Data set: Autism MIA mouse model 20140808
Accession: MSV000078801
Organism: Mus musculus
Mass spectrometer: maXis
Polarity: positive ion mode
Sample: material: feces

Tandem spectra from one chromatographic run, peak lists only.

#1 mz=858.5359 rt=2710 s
mass=186.1297, height=29 | mass=207.9967, height=100
mass=651.5385, height=28 | mass=673.5022, height=28
mass=674.5106, height=31 | mass=675.5346, height=36
mass=676.5444, height=31 | mass=855.5871, height=32
mass=856.5830, height=65 | mass=858.5256, height=53

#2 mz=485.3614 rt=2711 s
mass=200.0605, height=11 | mass=220.1681, height=9
mass=353.1403, height=9 | mass=465.2426, height=9
mass=465.3185, height=10 | mass=482.2799, height=10
mass=482.3448, height=11 | mass=483.3396, height=32
mass=483.3747, height=14 | mass=485.3543, height=100

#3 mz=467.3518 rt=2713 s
mass=123.1164, height=27 | mass=188.1089, height=37
mass=243.0824, height=26 | mass=340.1842, height=27
mass=383.2584, height=28 | mass=427.3608, height=34
mass=430.2266, height=36 | mass=449.3446, height=26
mass=465.3683, height=100 | mass=465.4486, height=30

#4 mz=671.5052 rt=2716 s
mass=193.9828, height=21 | mass=294.2180, height=24
mass=377.2398, height=21 | mass=667.5323, height=23
mass=668.3940, height=27 | mass=668.5300, height=41
mass=668.5914, height=55 | mass=669.4846, height=68
mass=669.5902, height=47 | mass=671.5067, height=100

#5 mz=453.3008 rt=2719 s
mass=147.1162, height=50 | mass=158.0868, height=49
mass=187.0372, height=100 | mass=200.1204, height=52
mass=334.0716, height=54 | mass=367.3337, height=49
mass=382.3041, height=48 | mass=412.1282, height=54
mass=451.3006, height=64 | mass=453.3003, height=98

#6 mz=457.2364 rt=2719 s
mass=173.0508, height=52 | mass=196.0043, height=61
mass=302.0874, height=58 | mass=337.2797, height=55
mass=402.1767, height=55 | mass=414.2184, height=58
mass=440.3232, height=58 | mass=455.2244, height=85
mass=455.3109, height=89 | mass=455.3424, height=100

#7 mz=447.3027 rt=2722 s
mass=201.1127, height=15 | mass=230.1493, height=16
mass=242.1406, height=14 | mass=383.3263, height=18
mass=386.2237, height=14 | mass=389.2192, height=19
mass=430.2746, height=18 | mass=431.2679, height=19
mass=444.2853, height=17 | mass=447.3028, height=100

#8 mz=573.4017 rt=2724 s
mass=119.0075, height=19 | mass=164.0057, height=27
mass=249.1584, height=20 | mass=487.5741, height=16
mass=532.3479, height=28 | mass=551.4381, height=17
mass=570.4403, height=26 | mass=571.4001, height=43
mass=571.4637, height=27 | mass=573.3950, height=100

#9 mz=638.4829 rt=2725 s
mass=284.1260, height=59 | mass=355.1840, height=45
mass=495.4434, height=31 | mass=496.4312, height=32
mass=635.3874, height=78 | mass=635.4355, height=43
mass=635.4967, height=27 | mass=636.4331, height=42
mass=636.5532, height=45 | mass=638.4741, height=100

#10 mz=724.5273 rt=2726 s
mass=319.1837, height=19 | mass=357.7585, height=20
mass=583.5113, height=27 | mass=685.4294, height=100
mass=686.4239, height=65 | mass=721.4957, height=29
mass=722.4863, height=39 | mass=722.5315, height=26
mass=724.5191, height=30 | mass=724.5377, height=31

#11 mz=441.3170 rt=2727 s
mass=107.0835, height=27 | mass=118.9705, height=27
mass=150.0999, height=26 | mass=197.0994, height=30
mass=301.1681, height=30 | mass=421.3583, height=29
mass=438.3152, height=33 | mass=439.1837, height=26
mass=439.3793, height=39 | mass=441.3107, height=100

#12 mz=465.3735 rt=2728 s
mass=182.0690, height=71 | mass=201.1568, height=74
mass=219.1778, height=83 | mass=268.1570, height=86
mass=282.1775, height=68 | mass=462.3391, height=68
mass=463.1969, height=76 | mass=463.2360, height=80
mass=463.2720, height=97 | mass=463.3823, height=100

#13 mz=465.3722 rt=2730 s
mass=158.9682, height=23 | mass=160.8364, height=27
mass=191.0419, height=24 | mass=203.1360, height=28
mass=225.1410, height=24 | mass=277.1170, height=26
mass=446.3392, height=25 | mass=462.2630, height=34
mass=463.1939, height=27 | mass=465.3682, height=100

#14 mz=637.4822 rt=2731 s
mass=218.0814, height=26 | mass=225.1111, height=26
mass=355.1825, height=24 | mass=356.1851, height=27
mass=495.4374, height=33 | mass=496.4558, height=28
mass=634.4133, height=34 | mass=634.4777, height=24
mass=635.4067, height=25 | mass=637.4789, height=100

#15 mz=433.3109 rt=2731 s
mass=98.9886, height=16 | mass=164.9297, height=20
mass=226.9520, height=23 | mass=313.2653, height=17
mass=333.1784, height=17 | mass=337.1901, height=16
mass=372.1823, height=21 | mass=431.3059, height=28
mass=431.3813, height=19 | mass=433.3114, height=100

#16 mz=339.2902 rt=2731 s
mass=123.0566, height=40 | mass=133.0794, height=40
mass=143.1114, height=33 | mass=264.1318, height=30
mass=271.0665, height=25 | mass=279.1299, height=25
mass=326.1672, height=35 | mass=337.2157, height=36
mass=337.2557, height=32 | mass=339.2880, height=100

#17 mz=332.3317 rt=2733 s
mass=91.0500, height=32 | mass=153.8625, height=33
mass=198.9516, height=33 | mass=220.1323, height=36
mass=230.8992, height=27 | mass=236.1345, height=38
mass=242.9448, height=32 | mass=252.9100, height=36
mass=330.1033, height=30 | mass=332.3279, height=100

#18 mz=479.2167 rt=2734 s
mass=124.9343, height=44 | mass=142.9735, height=41
mass=188.1070, height=51 | mass=203.0255, height=42
mass=312.2560, height=43 | mass=321.7401, height=43
mass=343.1937, height=41 | mass=453.3754, height=43
mass=477.3313, height=100 | mass=479.2148, height=98

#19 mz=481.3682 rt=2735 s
mass=218.1590, height=22 | mass=228.1679, height=24
mass=265.1609, height=27 | mass=267.1104, height=24
mass=311.3156, height=24 | mass=433.4743, height=24
mass=461.1911, height=35 | mass=479.2185, height=58
mass=479.3483, height=51 | mass=481.3648, height=100

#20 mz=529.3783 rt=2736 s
mass=164.0113, height=77 | mass=165.0168, height=36
mass=186.1299, height=39 | mass=215.1232, height=36
mass=259.1406, height=37 | mass=291.2927, height=40
mass=345.0867, height=41 | mass=442.2410, height=38
mass=527.3550, height=90 | mass=529.3715, height=100

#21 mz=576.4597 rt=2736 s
mass=161.1369, height=44 | mass=264.2551, height=44
mass=311.1227, height=46 | mass=334.2397, height=46
mass=532.3635, height=46 | mass=550.4965, height=47
mass=573.4005, height=65 | mass=573.4547, height=64
mass=574.4033, height=73 | mass=576.4589, height=100

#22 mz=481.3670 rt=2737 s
mass=119.0041, height=40 | mass=124.9345, height=38
mass=188.1157, height=44 | mass=206.1575, height=35
mass=413.3396, height=40 | mass=446.3656, height=43
mass=479.2132, height=86 | mass=479.3532, height=49
mass=479.4203, height=41 | mass=481.3602, height=100

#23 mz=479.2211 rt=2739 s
mass=142.9429, height=47 | mass=218.1554, height=51
mass=243.1383, height=53 | mass=329.2312, height=45
mass=387.4742, height=46 | mass=418.3655, height=50
mass=432.4113, height=47 | mass=440.3115, height=50
mass=461.2077, height=100 | mass=462.2241, height=51

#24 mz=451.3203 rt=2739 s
mass=142.9453, height=24 | mass=149.1350, height=25
mass=187.0283, height=27 | mass=249.2156, height=28
mass=308.1977, height=26 | mass=386.2149, height=30
mass=438.2985, height=31 | mass=449.1956, height=26
mass=449.3530, height=29 | mass=451.3169, height=100

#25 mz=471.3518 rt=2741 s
mass=118.1308, height=30 | mass=155.0037, height=32
mass=176.0456, height=28 | mass=239.0870, height=41
mass=308.2146, height=38 | mass=441.1372, height=32
mass=469.3259, height=52 | mass=469.3789, height=42
mass=469.4245, height=30 | mass=471.3491, height=100

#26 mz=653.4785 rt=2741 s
mass=159.1239, height=43 | mass=185.1815, height=40
mass=258.1852, height=56 | mass=303.1046, height=39
mass=319.2348, height=40 | mass=339.0919, height=38
mass=339.2804, height=100 | mass=509.4489, height=61
mass=515.4161, height=39 | mass=650.5065, height=51

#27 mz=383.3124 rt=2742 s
mass=123.1207, height=35 | mass=135.1174, height=36
mass=225.0667, height=36 | mass=324.3208, height=42
mass=338.3490, height=36 | mass=339.6560, height=39
mass=378.0712, height=37 | mass=381.2404, height=36
mass=381.3238, height=91 | mass=383.3085, height=100

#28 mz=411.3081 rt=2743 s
mass=151.0735, height=44 | mass=163.1192, height=20
mass=191.1066, height=24 | mass=289.1483, height=22
mass=321.3305, height=21 | mass=341.1602, height=21
mass=376.2176, height=23 | mass=395.4363, height=25
mass=409.3333, height=49 | mass=411.3062, height=100

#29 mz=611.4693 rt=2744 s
mass=135.1012, height=50 | mass=157.1037, height=63
mass=163.1192, height=49 | mass=201.1037, height=45
mass=281.1804, height=46 | mass=329.2236, height=53
mass=340.6939, height=46 | mass=609.4693, height=67
mass=609.5261, height=73 | mass=611.4731, height=100

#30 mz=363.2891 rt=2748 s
mass=153.0499, height=28 | mass=226.0187, height=26
mass=236.1532, height=32 | mass=263.2564, height=24
mass=312.9940, height=25 | mass=317.2863, height=23
mass=361.1676, height=39 | mass=361.2024, height=34
mass=361.2877, height=22 | mass=363.2909, height=100

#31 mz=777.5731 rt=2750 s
mass=184.0717, height=8 | mass=467.1009, height=11
mass=468.1155, height=11 | mass=734.1328, height=8
mass=735.1401, height=9 | mass=773.4850, height=10
mass=773.5884, height=9 | mass=774.5535, height=14
mass=775.5982, height=13 | mass=777.5673, height=100

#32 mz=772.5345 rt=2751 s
mass=125.0164, height=51 | mass=184.0714, height=90
mass=217.1925, height=54 | mass=344.1336, height=54
mass=467.0995, height=48 | mass=619.4786, height=60
mass=734.1336, height=62 | mass=769.5182, height=56
mass=770.5134, height=69 | mass=770.5616, height=100

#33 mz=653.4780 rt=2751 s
mass=252.2721, height=25 | mass=317.2157, height=29
mass=339.2872, height=52 | mass=361.1973, height=28
mass=506.4173, height=26 | mass=650.4339, height=30
mass=650.4805, height=32 | mass=651.4014, height=26
mass=651.4819, height=30 | mass=653.4686, height=100

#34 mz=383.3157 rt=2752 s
mass=48.0020, height=28 | mass=121.0990, height=24
mass=212.9322, height=24 | mass=222.2294, height=24
mass=291.2241, height=32 | mass=314.1420, height=27
mass=345.2189, height=29 | mass=368.3406, height=25
mass=381.2975, height=100 | mass=381.3445, height=29

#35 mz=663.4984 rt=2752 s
mass=325.2316, height=19 | mass=353.2414, height=17
mass=599.4280, height=100 | mass=600.4278, height=33
mass=621.4186, height=23 | mass=628.9224, height=16
mass=646.5061, height=21 | mass=661.4679, height=21
mass=661.4832, height=33 | mass=661.4996, height=36

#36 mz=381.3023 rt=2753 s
mass=103.1229, height=19 | mass=109.1013, height=18
mass=137.0656, height=21 | mass=217.1894, height=12
mass=291.2274, height=16 | mass=294.2928, height=23
mass=315.2142, height=13 | mass=379.2101, height=21
mass=379.3201, height=15 | mass=381.2994, height=100

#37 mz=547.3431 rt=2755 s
mass=137.0606, height=48 | mass=164.9324, height=48
mass=201.1457, height=48 | mass=218.1195, height=47
mass=406.9777, height=49 | mass=417.3800, height=100
mass=530.4888, height=50 | mass=544.8832, height=53
mass=545.3505, height=74 | mass=545.3904, height=55

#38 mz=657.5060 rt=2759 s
mass=186.1022, height=27 | mass=232.1399, height=45
mass=373.2809, height=30 | mass=412.3217, height=28
mass=597.5192, height=28 | mass=654.4595, height=42
mass=654.5117, height=34 | mass=654.5801, height=26
mass=655.4771, height=88 | mass=657.4990, height=100

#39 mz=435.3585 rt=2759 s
mass=155.0123, height=34 | mass=223.1253, height=33
mass=245.2217, height=33 | mass=280.0038, height=34
mass=365.2968, height=54 | mass=418.7136, height=36
mass=433.2259, height=100 | mass=433.2858, height=45
mass=433.3839, height=33 | mass=435.3636, height=53

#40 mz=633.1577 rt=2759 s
mass=323.0678, height=24 | mass=495.4366, height=39
mass=496.4474, height=25 | mass=515.7307, height=23
mass=518.3350, height=26 | mass=629.4653, height=25
mass=629.5162, height=30 | mass=630.4684, height=50
mass=631.4495, height=100 | mass=631.5925, height=26

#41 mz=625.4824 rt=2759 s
mass=155.1454, height=60 | mass=166.0459, height=56
mass=186.0506, height=58 | mass=193.1222, height=57
mass=462.2735, height=77 | mass=605.5331, height=57
mass=621.5236, height=69 | mass=623.4509, height=86
mass=623.5439, height=65 | mass=625.4774, height=100

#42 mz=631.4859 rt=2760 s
mass=266.2921, height=30 | mass=369.6974, height=32
mass=379.2383, height=29 | mass=628.4018, height=29
mass=628.4551, height=42 | mass=628.4980, height=46
mass=629.4210, height=44 | mass=629.4716, height=52
mass=629.5029, height=49 | mass=631.4797, height=100

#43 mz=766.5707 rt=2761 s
mass=97.0644, height=39 | mass=184.0680, height=54
mass=191.1054, height=52 | mass=275.1976, height=40
mass=695.5110, height=51 | mass=763.5426, height=66
mass=763.5746, height=47 | mass=763.5960, height=42
mass=764.5284, height=80 | mass=764.5901, height=100

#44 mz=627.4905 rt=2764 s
mass=150.0954, height=42 | mass=177.1237, height=46
mass=331.2217, height=46 | mass=338.2355, height=47
mass=351.1918, height=49 | mass=366.2049, height=50
mass=471.3394, height=44 | mass=489.2446, height=43
mass=560.4979, height=46 | mass=625.4683, height=100

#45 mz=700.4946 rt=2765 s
mass=184.0750, height=48 | mass=218.1463, height=48
mass=266.3018, height=49 | mass=559.4824, height=76
mass=697.4707, height=54 | mass=697.5581, height=65
mass=698.5148, height=56 | mass=698.5706, height=47
mass=698.8436, height=58 | mass=700.4916, height=100

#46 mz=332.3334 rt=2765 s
mass=129.9874, height=57 | mass=170.0015, height=49
mass=172.9516, height=49 | mass=202.0886, height=49
mass=240.2723, height=100 | mass=241.2905, height=77
mass=265.9449, height=45 | mass=289.2092, height=47
mass=316.2820, height=52 | mass=330.2708, height=71

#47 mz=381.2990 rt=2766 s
mass=141.0638, height=40 | mass=145.9407, height=42
mass=155.9146, height=40 | mass=211.1490, height=44
mass=308.2427, height=34 | mass=315.2623, height=39
mass=333.2043, height=36 | mass=379.2624, height=43
mass=379.3481, height=33 | mass=381.3014, height=100

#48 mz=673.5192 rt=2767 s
mass=184.0738, height=19 | mass=335.1817, height=20
mass=367.2163, height=18 | mass=415.9201, height=22
mass=537.4912, height=28 | mass=610.7066, height=21
mass=669.4766, height=24 | mass=670.4286, height=22
mass=670.4827, height=26 | mass=671.5069, height=100

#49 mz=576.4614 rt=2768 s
mass=137.0515, height=62 | mass=175.1441, height=41
mass=335.2390, height=31 | mass=460.8680, height=31
mass=573.4064, height=37 | mass=573.4384, height=45
mass=573.4510, height=36 | mass=573.5266, height=34
mass=574.4191, height=33 | mass=576.4585, height=100

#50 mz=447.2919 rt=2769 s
mass=118.9574, height=9 | mass=134.0673, height=10
mass=160.0753, height=9 | mass=188.0410, height=10
mass=188.0656, height=15 | mass=381.3053, height=10
mass=390.2251, height=12 | mass=401.2368, height=10
mass=445.2992, height=14 | mass=447.2864, height=100

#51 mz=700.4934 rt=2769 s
mass=184.0692, height=79 | mass=190.1629, height=71
mass=301.6788, height=75 | mass=401.2049, height=78
mass=554.4077, height=78 | mass=559.4891, height=84
mass=561.4946, height=100 | mass=673.9250, height=73
mass=697.4585, height=74 | mass=698.5090, height=81

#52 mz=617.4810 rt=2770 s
mass=189.9984, height=34 | mass=211.1193, height=30
mass=243.1587, height=33 | mass=305.0208, height=31
mass=451.8835, height=33 | mass=584.4047, height=33
mass=603.4582, height=31 | mass=614.4335, height=37
mass=614.4747, height=53 | mass=615.4505, height=100

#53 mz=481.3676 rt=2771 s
mass=278.1743, height=26 | mass=293.1349, height=30
mass=322.2294, height=25 | mass=381.1551, height=26
mass=461.1981, height=54 | mass=462.1996, height=33
mass=479.2130, height=64 | mass=479.3071, height=26
mass=479.3538, height=95 | mass=481.3616, height=100

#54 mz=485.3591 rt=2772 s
mass=197.1170, height=27 | mass=258.8656, height=25
mass=267.1431, height=21 | mass=460.3877, height=21
mass=468.4952, height=24 | mass=471.3099, height=22
mass=482.3972, height=30 | mass=483.2789, height=27
mass=483.3362, height=27 | mass=485.3654, height=100

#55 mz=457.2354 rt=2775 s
mass=188.1063, height=18 | mass=326.1839, height=20
mass=337.2827, height=18 | mass=403.1983, height=17
mass=414.3617, height=16 | mass=445.1452, height=20
mass=454.3445, height=25 | mass=455.2017, height=57
mass=455.3322, height=69 | mass=457.2301, height=100

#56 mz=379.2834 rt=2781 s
mass=145.9438, height=37 | mass=196.1125, height=35
mass=226.0575, height=41 | mass=259.7546, height=38
mass=265.3219, height=46 | mass=303.9697, height=38
mass=309.0697, height=36 | mass=319.2492, height=41
mass=377.1697, height=45 | mass=379.2843, height=100

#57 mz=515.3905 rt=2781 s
mass=50.9003, height=33 | mass=145.0588, height=35
mass=176.9936, height=31 | mass=191.0771, height=30
mass=234.1478, height=31 | mass=384.2892, height=33
mass=487.6744, height=33 | mass=513.2795, height=49
mass=513.3560, height=85 | mass=515.3848, height=100

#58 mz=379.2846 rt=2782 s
mass=93.0647, height=17 | mass=121.0792, height=19
mass=147.1209, height=16 | mass=195.1252, height=19
mass=252.1424, height=22 | mass=279.0630, height=17
mass=279.1859, height=17 | mass=280.2068, height=17
mass=320.2647, height=18 | mass=379.2808, height=100

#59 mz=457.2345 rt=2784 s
mass=95.0860, height=13 | mass=143.0925, height=13
mass=146.0282, height=13 | mass=166.0911, height=12
mass=313.2654, height=13 | mass=415.2631, height=21
mass=437.2242, height=21 | mass=455.2088, height=28
mass=455.3318, height=30 | mass=457.2353, height=100

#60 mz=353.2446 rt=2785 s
mass=97.0996, height=32 | mass=131.0823, height=34
mass=184.0711, height=45 | mass=230.1574, height=37
mass=237.2091, height=30 | mass=284.3065, height=30
mass=285.3063, height=41 | mass=311.3084, height=41
mass=333.3095, height=38 | mass=353.2424, height=100
